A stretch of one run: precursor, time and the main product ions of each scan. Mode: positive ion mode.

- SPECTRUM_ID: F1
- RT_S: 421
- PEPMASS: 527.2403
mz	INTENSITY
122.0984	7
147.0653	9
175.0621	8
182.1293	8
183.0222	8
187.0755	6
251.1653	7
262.1821	7
279.1224	7
302.2067	7
311.2575	12
313.1903	7
328.8773	8
340.8344	6
362.7116	8
367.1976	10
387.9855	7
390.2964	8
405.1673	8
411.1992	8
417.0928	8
418.3091	7
422.2100	7
434.7512	8
465.8499	7
466.2238	7
469.9875	7
478.8228	7
481.2736	6
497.2725	7
507.4976	7
508.3256	7
524.2238	7
524.3468	10
525.3566	14
527.2374	100

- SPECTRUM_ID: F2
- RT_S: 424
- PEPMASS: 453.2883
mz	INTENSITY
58.0801	9
76.1086	9
99.0400	11
107.0873	10
109.0613	10
113.0571	10
123.0796	19
123.1168	13
129.0593	10
135.1187	9
137.0960	9
150.1357	10
151.1129	22
179.1058	18
179.1455	11
187.1139	9
193.1960	11
203.1052	9
208.1772	10
221.1910	100
227.1126	10
235.2074	10
236.1241	9
251.1606	10
255.2164	9
277.2133	11
315.1630	10
319.2243	34
334.9226	10
335.2651	12
337.3018	11
338.8095	9
351.2090	10
424.8979	10
450.2726	12
453.2872	31

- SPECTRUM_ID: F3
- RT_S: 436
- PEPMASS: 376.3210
mz	INTENSITY
107.0463	2
120.8633	2
145.0681	3
147.0888	3
175.9613	4
221.9436	4
254.1899	2
264.1258	3
266.2098	2
269.2484	3
280.9142	3
293.9832	3
300.8967	3
306.2755	2
311.2516	4
343.3081	3
351.9399	3
371.1183	3
374.2283	3
374.3115	3
376.3183	100

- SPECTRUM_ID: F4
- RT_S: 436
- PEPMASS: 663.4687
mz	INTENSITY
126.8504	4
151.0719	4
311.2558	10
312.2659	7
376.3177	100
377.3205	21
378.3235	6
457.1697	4
663.4638	20

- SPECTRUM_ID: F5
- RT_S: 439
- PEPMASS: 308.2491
mz	INTENSITY
130.9986	3
147.9519	2
149.0093	2
152.1478	2
155.1157	2
164.1352	2
171.0638	2
173.1195	3
189.1611	2
201.1361	2
210.1369	2
228.0881	2
253.1917	2
262.0950	2
268.9089	2
271.2004	2
271.2587	3
272.2433	2
284.7739	2
289.1199	2
289.2745	4
292.2283	2
293.2540	2
300.7137	2
305.1752	2
308.2474	100

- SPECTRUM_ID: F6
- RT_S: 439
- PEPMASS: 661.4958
mz	INTENSITY
134.0793	4
159.0622	5
199.9938	4
223.1016	5
254.1899	5
266.1774	4
271.2018	6
305.1932	6
311.2572	13
345.2331	4
346.2167	5
354.8697	4
367.8318	5
373.2275	24
374.2282	6
376.0464	5
376.3176	100
377.3178	23
464.8409	4
473.2596	4
482.8468	4
569.3322	6

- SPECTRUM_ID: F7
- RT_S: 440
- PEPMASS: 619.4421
mz	INTENSITY
119.0908	9
149.0628	9
183.8094	9
200.0107	7
206.0943	7
242.9159	8
249.1851	8
253.1153	9
261.0875	9
263.1248	10
264.9611	7
267.1038	7
286.3110	7
288.9271	9
297.0731	7
311.2498	12
316.2341	7
331.0539	8
332.2156	7
333.1427	9
345.2139	8
376.3203	7
426.1988	8
440.8107	11
493.2814	8
493.3698	9
501.1415	9
520.6570	8
554.0955	8
555.0565	7
558.2122	9
575.9576	7
597.7706	7
614.8109	8
617.4181	9
619.4363	100

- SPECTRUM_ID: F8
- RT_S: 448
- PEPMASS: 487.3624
mz	INTENSITY
137.0549	6
161.0288	5
173.1347	6
180.0642	5
186.9312	5
198.0871	5
207.1242	5
221.0253	5
226.1174	6
265.1846	5
279.0957	5
307.8485	5
309.1910	5
321.1339	7
351.2009	6
353.2704	6
370.2407	5
373.2264	9
374.6620	5
376.8651	5
392.3187	5
402.0442	7
414.9451	5
416.3735	6
418.8221	6
418.8810	6
434.8839	5
442.0065	5
460.2177	5
461.9658	6
465.7940	6
467.8367	5
470.9891	6
473.8487	7
478.3137	5
487.3613	100

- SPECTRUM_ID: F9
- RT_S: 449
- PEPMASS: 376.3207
mz	INTENSITY
124.1058	4
135.0560	5
137.1389	4
145.9415	4
163.1142	5
164.1046	4
173.0611	6
185.1340	4
226.9533	7
234.2007	4
242.9314	5
243.9531	4
251.1716	8
257.2423	4
261.8373	4
263.1434	4
266.8306	4
280.9076	5
290.1531	4
298.9182	4
305.0924	4
309.2156	4
311.2598	7
322.7446	5
334.0993	4
341.8861	4
353.1471	4
361.3227	5
366.8591	4
369.2686	4
373.3072	4
374.0459	5
374.2155	16
374.3019	43
376.3204	100

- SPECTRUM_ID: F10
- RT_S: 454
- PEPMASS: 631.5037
mz	INTENSITY
262.1775	100
263.1260	7
263.1792	17
374.3028	4
392.3132	51
393.3155	13

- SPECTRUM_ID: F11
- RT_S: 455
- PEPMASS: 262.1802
mz	INTENSITY
93.9049	3
113.0654	3
131.1455	3
132.1114	3
135.0560	3
135.1162	4
142.0157	2
143.0304	3
143.9985	3
154.0887	3
166.0610	3
180.9453	3
181.0966	3
185.1069	6
186.9693	3
187.1517	2
189.9970	3
195.9526	3
208.2113	3
212.9075	2
213.0963	3
218.9353	3
230.0583	3
238.1528	2
240.9932	2
244.1583	3
247.1688	3
259.0972	3
260.1235	5
260.2054	3
262.1789	100

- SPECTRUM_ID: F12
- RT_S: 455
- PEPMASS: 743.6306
mz	INTENSITY
262.1805	4
319.3049	5
336.3273	4
369.3008	7
370.2945	5
372.2772	4
374.3033	100
375.3063	29
376.3176	11
392.3175	12

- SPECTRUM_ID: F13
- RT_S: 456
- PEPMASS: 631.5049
mz	INTENSITY
262.1779	100
263.1263	12
263.1804	26
392.3128	49
393.3189	9

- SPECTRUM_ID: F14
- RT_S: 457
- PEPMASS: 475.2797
mz	INTENSITY
123.0481	8
124.0858	9
141.1418	8
150.0851	9
171.8273	10
181.1233	9
185.1366	11
187.0835	12
189.1583	9
204.9129	8
207.0640	9
212.7970	11
216.0731	8
236.1694	9
241.2156	10
262.1763	20
267.1231	8
270.9756	10
275.1361	9
286.2670	9
289.1231	9
360.8769	9
383.8171	9
392.3109	11
393.3094	9
394.7184	10
395.6799	9
412.2127	8
425.6932	9
438.2566	12
446.0075	9
455.2692	8
457.3058	10
472.7659	10
473.3505	20
475.2777	100

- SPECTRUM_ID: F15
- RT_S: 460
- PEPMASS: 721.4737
mz	INTENSITY
121.1434	5
165.1311	7
181.0804	5
226.9543	12
247.3126	6
249.1566	5
262.1786	6
276.7959	6
291.1709	6
301.2108	6
317.0378	5
351.2791	6
353.2141	7
355.2783	7
365.9330	6
369.2988	19
370.3056	5
374.1996	5
374.3003	100
375.3062	13
384.8316	7
392.3074	6
402.8825	6
403.2261	7
422.8069	6
441.2993	5
459.2060	6
475.7741	6
491.8850	6
515.8987	6
520.7610	5
522.3565	6
616.7960	6
631.4348	7
676.6918	6
721.4762	8

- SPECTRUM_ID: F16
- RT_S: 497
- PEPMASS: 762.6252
mz	INTENSITY
220.9396	7
225.1245	8
288.9211	8
294.9392	8
303.1620	9
329.8521	8
337.9481	7
350.1382	7
398.7976	8
407.3089	7
427.8022	8
430.8747	7
443.0066	7
479.3293	10
481.2117	9
481.3447	100
482.3518	38
483.0854	5
483.3608	15
485.3248	7
486.8607	7
493.8820	7
541.7575	6
671.6525	7
679.6302	7
681.3904	7

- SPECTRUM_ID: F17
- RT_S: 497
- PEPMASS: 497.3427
mz	INTENSITY
108.0160	6
139.0362	6
140.9644	5
155.0958	7
158.9666	5
169.0468	10
170.0594	9
185.0459	6
210.1197	6
217.0682	9
226.8752	6
226.9506	26
227.9601	5
232.1247	5
255.0918	5
278.9227	5
287.1129	6
343.1641	6
362.1240	7
370.8766	6
385.8592	5
401.6928	5
413.8023	5
436.8617	5
444.1850	5
457.3270	7
465.8582	6
469.1246	6
479.3293	14
489.2488	6
494.3337	5
494.5654	59
494.8472	7
495.3143	12
495.5659	24
497.3432	100

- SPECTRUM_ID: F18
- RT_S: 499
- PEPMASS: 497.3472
mz	INTENSITY
139.0370	30
140.0384	9
155.0340	6
158.9687	5
169.0474	9
170.0555	5
174.0550	5
185.0434	11
187.0646	5
200.0647	11
201.0804	6
202.0431	5
205.2066	7
215.1526	5
217.0676	14
226.9565	11
229.0708	9
232.9323	5
239.0998	5
251.0265	5
270.3143	5
284.3173	6
297.1280	10
298.1324	9
362.9240	7
406.8678	6
430.9333	10
448.7696	6
479.3324	16
480.3484	6
481.3348	6
494.4448	7
494.5690	24
495.3027	9
495.5721	10
497.3449	100

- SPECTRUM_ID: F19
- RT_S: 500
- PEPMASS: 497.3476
mz	INTENSITY
139.0380	30
155.0366	6
158.9570	4
168.0137	4
169.0433	7
169.0861	7
171.0536	6
185.0407	10
185.0774	5
187.0544	4
200.0667	8
202.8499	6
217.0695	4
219.0681	6
226.9520	7
227.9592	5
229.0724	6
276.9323	5
282.8696	5
297.1317	6
298.6811	6
303.2529	6
303.2772	4
318.8577	5
362.9168	9
384.3756	5
391.2744	4
413.2769	5
453.3270	5
458.9851	5
479.3382	13
492.7781	7
494.5692	23
495.3070	8
495.5696	11
497.3450	100

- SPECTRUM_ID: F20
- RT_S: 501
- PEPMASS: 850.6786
mz	INTENSITY
117.0967	12
120.9991	8
158.9645	8
162.0384	10
226.9568	7
235.1310	9
284.6936	8
319.2253	11
357.1573	10
367.2904	8
373.8347	13
376.3203	100
377.3180	40
378.3160	8
379.1140	9
398.8718	14
456.1708	8
469.2203	9
479.3679	10
494.5603	9
497.3424	23
499.3480	9
501.2267	8
535.3062	9
537.3944	9
678.8021	9
713.8053	8
714.9864	8
765.1853	11
807.9898	8

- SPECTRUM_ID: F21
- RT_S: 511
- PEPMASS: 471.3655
mz	INTENSITY
99.1137	10
224.9070	8
242.0884	13
262.9272	9
265.0227	12
268.9743	8
272.1008	12
274.8954	8
292.8957	8
376.3477	13
394.1653	9
468.2805	10
468.8061	11
469.3924	9
471.3658	100

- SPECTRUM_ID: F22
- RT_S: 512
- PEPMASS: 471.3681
mz	INTENSITY
155.1059	6
171.1082	5
181.1396	5
226.8125	7
226.9468	5
241.1139	7
263.1306	5
270.9202	7
270.9792	6
282.9130	5
290.1635	5
291.8612	6
305.9241	7
321.0271	6
330.8911	5
338.0000	6
360.8757	6
360.9929	6
361.2350	6
367.0919	6
377.2133	5
392.3852	5
395.3300	5
396.2626	5
402.0485	7
404.1945	5
404.9072	7
405.1675	5
416.2520	5
422.9263	5
423.1719	6
423.8764	5
455.2316	5
468.0912	6
469.5262	6
471.3670	100

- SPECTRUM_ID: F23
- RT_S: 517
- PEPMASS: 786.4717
mz	INTENSITY
139.0801	59
158.9577	63
162.9285	51
167.0111	64
226.9534	48
236.1295	73
259.1513	52
283.2640	51
289.9222	53
325.1479	93
332.0029	59
339.1698	100
339.2835	52
340.1838	75
355.0943	52
364.2366	55
376.8145	79
392.8459	51
395.8934	60
420.2322	56
423.2349	49
459.2189	69
471.3468	53
477.2380	51
497.1741	48
503.3935	47
614.3610	47
638.8282	63
648.1031	51
650.8677	56
674.4203	61
688.0886	59
700.7448	73
710.2715	53
733.2646	49
784.2184	52

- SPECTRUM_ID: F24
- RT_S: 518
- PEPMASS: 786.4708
mz	INTENSITY
226.9518	10
247.1749	7
251.1575	9
310.7889	9
325.1561	7
339.1599	7
350.2235	5
362.9358	8
364.2614	9
399.1796	8
430.9122	9
431.2346	9
431.9121	6
442.3118	7
445.2074	14
459.2144	14
467.3488	8
472.3419	7
477.2396	11
499.7652	7
593.2966	7
599.3463	14
621.3621	7
714.3625	7
786.4650	100

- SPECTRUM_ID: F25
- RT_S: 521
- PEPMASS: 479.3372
mz	INTENSITY
100.0451	4
148.8999	4
198.9030	4
202.0594	4
221.1347	4
226.9509	4
227.9587	4
228.9545	4
242.9281	6
263.1367	4
287.2073	4
300.9102	3
335.8366	5
339.3071	4
350.8949	3
353.3151	4
360.8978	5
364.2596	4
367.2827	4
368.2783	5
386.4732	3
401.0906	4
401.2555	4
414.8718	4
416.3692	4
416.9405	3
423.2613	4
431.7596	4
444.3653	5
447.2777	4
463.3309	3
475.3242	6
476.3314	5
476.8079	4
477.3123	5
479.3321	100

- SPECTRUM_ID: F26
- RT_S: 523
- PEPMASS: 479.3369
mz	INTENSITY
133.8467	2
167.0861	3
180.9495	2
204.9075	2
221.1469	2
222.9888	2
234.1582	3
242.8881	2
255.0477	2
272.9815	2
298.9287	2
303.0864	3
308.2296	3
334.2342	2
350.9066	3
356.9052	2
366.8593	2
377.2094	2
391.8846	2
423.1842	2
424.8113	2
433.4618	2
435.2164	2
435.7813	3
441.2781	3
445.3694	2
447.0469	2
451.3667	2
454.2129	2
459.2024	2
472.4333	2
472.8574	3
476.3256	4
477.3086	2
477.3899	2
479.3346	100

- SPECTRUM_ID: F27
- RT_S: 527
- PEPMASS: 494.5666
mz	INTENSITY
125.1033	4
139.0357	4
146.0887	6
153.0280	7
196.1058	5
220.9395	4
221.1674	4
226.9537	13
270.3338	5
288.9260	15
289.9261	4
291.9153	5
294.9316	4
326.3337	5
341.2643	5
355.8339	5
356.9066	7
359.1607	5
362.9314	8
363.9255	4
399.3070	5
402.8587	5
407.0323	4
407.1567	5
409.7957	5
411.1345	5
417.8369	5
425.8946	4
428.9067	4
446.2767	6
452.1193	4
470.1082	6
474.2906	4
491.3821	5
492.8967	4
494.5661	100

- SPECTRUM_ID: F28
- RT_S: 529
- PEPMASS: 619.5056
mz	INTENSITY
117.9986	11
165.0929	8
173.0742	10
223.1879	8
226.9515	13
235.1328	8
236.1543	8
250.1797	13
251.1874	10
261.1710	13
262.1782	100
263.1820	25
266.1515	8
266.1808	17
291.2153	8
309.0442	10
320.1894	8
374.3027	36
375.3086	15
376.3111	14
377.3347	8
389.3000	8
392.3165	39
393.3145	12
419.3640	21
420.3591	11
432.8029	9
464.3579	8
491.9164	9
558.8095	8
574.9502	8
575.2939	9
584.3474	9
615.9981	9
617.4228	16
619.4982	30

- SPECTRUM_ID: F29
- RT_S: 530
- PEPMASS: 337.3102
mz	INTENSITY
111.0553	10
111.1182	7
113.1352	6
115.0721	6
127.1465	8
137.9910	7
141.1678	6
155.1835	7
169.1988	6
197.2280	6
197.8378	7
199.2092	7
204.8646	6
207.1357	5
209.2264	6
214.9133	6
215.8392	5
223.2444	5
224.1285	7
228.0250	7
240.2368	7
258.2809	7
266.1320	6
267.0907	6
276.2236	8
285.2343	7
287.8994	6
295.3260	5
297.3180	16
298.3387	6
301.3043	14
308.3727	7
317.8963	5
331.1372	6
335.2287	13
337.3085	100

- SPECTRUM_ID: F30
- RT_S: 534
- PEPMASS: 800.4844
mz	INTENSITY
182.1161	2
226.9549	2
232.1676	2
251.1604	4
261.1102	2
291.2054	2
308.8901	2
319.2502	2
339.1671	13
340.1667	2
341.2254	2
343.2274	2
364.2422	12
365.2600	3
392.3302	2
416.7519	3
417.9677	2
431.2418	2
459.2249	14
467.0756	2
467.3380	2
471.2878	2
477.2372	3
546.0993	2
563.2606	2
613.3703	5
614.3658	3
643.3554	3
649.8389	2
712.3330	2
715.8807	2
727.0007	2
727.9080	2
786.3511	2
789.5134	2
800.4804	100

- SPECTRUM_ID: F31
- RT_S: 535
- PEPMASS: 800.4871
mz	INTENSITY
251.1607	1
339.1682	4
340.1698	1
364.2456	3
365.2462	1
459.2246	3
460.2275	1
477.2338	1
613.3618	2
614.3617	1
800.4837	100

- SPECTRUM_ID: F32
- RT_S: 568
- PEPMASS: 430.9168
mz	INTENSITY
127.1511	8
158.9651	12
159.1176	6
172.9435	7
173.9921	6
184.8879	5
185.9829	7
197.8885	9
206.8725	7
222.0566	7
222.2257	6
226.9528	100
227.9569	5
239.8177	6
251.2002	7
254.1331	6
278.8966	8
282.9097	5
311.2968	6
315.2264	7
320.8704	10
328.0984	7
349.2346	6
360.9893	6
362.9111	13
364.2945	7
391.2861	7
413.3416	6
415.3623	5
428.3386	7
428.7342	5
429.2454	6
429.2902	5
429.3167	15
429.3567	7

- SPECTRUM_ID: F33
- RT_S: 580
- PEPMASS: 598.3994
mz	INTENSITY
226.9553	21
226.9774	6
236.1299	5
271.1725	5
293.1274	5
339.2966	5
362.9133	8
400.8281	5
400.8919	5
409.3328	5
420.9024	7
424.8932	5
430.9159	5
465.8115	5
482.8164	4
500.5270	4
500.8165	6
502.4733	4
503.4926	5
522.8441	6
549.7890	5
550.2885	4
553.7303	6
556.2061	4
558.9979	5
562.3489	5
566.9038	5
569.3562	6
587.3828	6
587.5082	4
592.5557	5
594.7235	5
595.9136	12
596.3264	5
596.4216	7
598.4007	100

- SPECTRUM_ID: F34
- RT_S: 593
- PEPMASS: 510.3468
mz	INTENSITY
105.0741	4
173.1449	4
176.0670	4
226.9520	9
228.9577	6
242.9190	4
252.8716	5
265.2041	4
272.8005	5
276.1574	4
288.9135	4
306.8969	5
320.8914	5
336.2712	4
362.9240	7
388.8642	4
422.2550	4
430.3384	5
430.9126	4
441.1409	5
441.2997	7
441.9397	4
442.3038	5
442.8685	11
443.2986	4
459.7312	5
464.2103	5
473.3680	5
481.3086	4
499.3564	9
499.9347	5
507.4438	4
507.8071	4
508.3759	6
508.5819	54
510.3433	100

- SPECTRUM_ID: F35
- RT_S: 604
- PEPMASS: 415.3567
mz	INTENSITY
107.0903	8
127.1442	8
137.1342	7
140.9622	7
141.0733	8
147.0792	8
149.0969	7
161.1400	8
164.1148	7
187.1735	8
189.1666	7
198.1375	7
199.1474	8
205.1581	7
275.8962	8
288.9169	7
307.1924	7
347.2805	7
351.0817	8
362.9278	8
371.1648	7
384.2074	16
396.9561	8
397.3577	6
398.3484	6
413.2852	16
415.3558	100

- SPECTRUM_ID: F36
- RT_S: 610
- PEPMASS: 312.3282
mz	INTENSITY
102.0860	7
209.8627	7
253.1813	7
299.0587	7
310.1292	6
312.3257	100

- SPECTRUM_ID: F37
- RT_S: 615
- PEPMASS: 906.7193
mz	INTENSITY
158.9643	7
226.9523	11
227.9554	4
255.1269	5
345.1331	5
360.3260	12
362.9235	6
379.0088	4
388.9583	4
457.2571	14
569.3804	100
570.3826	35
571.3821	13
702.8795	5
770.7664	5
770.8461	6

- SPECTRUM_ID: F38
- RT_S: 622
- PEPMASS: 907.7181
mz	INTENSITY
90.9752	8
158.9635	22
161.1323	9
226.9536	56
227.9587	9
229.1804	8
233.0019	9
252.8650	9
294.9428	8
296.9871	10
343.0056	8
345.1425	17
360.1986	9
360.3184	20
361.3215	8
362.9236	15
430.9350	18
438.1981	8
442.8729	8
457.2646	15
458.2531	15
510.6633	9
539.1851	8
566.9052	12
569.3810	100
570.3807	48
571.3835	23
634.8826	12
702.8823	19
750.7665	10
770.8543	13
772.8444	8
792.7477	9
838.8427	8
861.6925	10
873.1118	10

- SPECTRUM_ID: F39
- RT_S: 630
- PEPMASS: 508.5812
mz	INTENSITY
140.9618	11
174.0229	14
177.1112	11
185.8925	10
192.1287	11
226.9537	14
234.9042	8
250.8870	9
251.1708	9
254.2844	9
262.9037	11
284.3232	8
306.8953	14
339.0792	8
362.1952	9
370.9601	10
371.1750	7
391.2924	9
441.2984	9
448.6839	10
465.3847	9
471.7849	8
474.8010	9
489.8114	11
506.5126	8
508.5779	100

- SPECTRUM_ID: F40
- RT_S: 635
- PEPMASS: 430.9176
mz	INTENSITY
158.9650	15
226.9530	100
227.9543	8
228.9508	4
294.9366	5
295.0562	4
429.3750	40

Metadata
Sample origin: Cyanobacteria
Mass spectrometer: maXis
Preparation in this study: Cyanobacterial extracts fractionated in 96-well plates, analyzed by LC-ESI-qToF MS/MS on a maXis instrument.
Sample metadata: method: LC-ESI-qToF MS/MS, maXis
Dataset: Cyanobacteria
